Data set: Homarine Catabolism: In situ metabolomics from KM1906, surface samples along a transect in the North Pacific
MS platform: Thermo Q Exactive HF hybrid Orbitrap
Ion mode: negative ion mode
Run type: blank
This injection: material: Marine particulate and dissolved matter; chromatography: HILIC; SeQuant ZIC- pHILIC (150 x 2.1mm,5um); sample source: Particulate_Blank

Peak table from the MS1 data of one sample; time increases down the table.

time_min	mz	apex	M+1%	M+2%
21.28	164.046	2.1e5	-	-
21.28	146.071	2.0e5	-	-
21.28	202.073	1.9e5	-	-
21.28	161.046	1.9e5	-	-
21.28	133.040	1.8e5	-	-
21.28	216.089	1.7e5	-	-
21.28	116.024	1.7e5	-	-
21.28	173.083	1.7e5	-	-
21.28	190.073	1.6e5	-	-
21.28	94.029	1.5e5	-	-
21.28	185.083	1.5e5	-	-
21.28	201.078	1.4e5	-	-
21.28	120.019	1.4e5	-	-
21.28	196.062	1.2e5	-	-
21.28	89.013	1.2e5	-	-
21.28	133.059	1.1e5	-	-
21.28	137.046	1.1e5	-	-
21.28	204.088	1.1e5	-	-
21.28	110.024	1.1e5	-	-
21.28	104.024	1.1e5	-	-
21.28	161.082	9.4e4	-	-
21.28	158.035	9.3e4	-	-
21.28	165.041	8.7e4	-	-
21.28	203.093	8.6e4	-	-
21.28	162.078	7.8e4	-	-
21.28	132.019	7.6e4	-	-
21.28	172.051	7.6e4	-	-
21.28	177.041	7.4e4	-	-
21.28	183.067	7.2e4	-	-
21.28	203.057	7.0e4	-	-
21.28	158.071	6.9e4	-	-
21.28	174.078	6.8e4	-	-
21.28	142.040	6.8e4	-	-
21.28	230.105	6.4e4	-	-
21.28	162.030	6.3e4	-	-
21.28	207.088	5.7e4	-	-
21.30	92.959	7.1e4	-	-
21.31	158.046	9.9e4	-	-
21.31	188.057	8.7e4	-	-
21.31	210.078	8.1e4	-	-
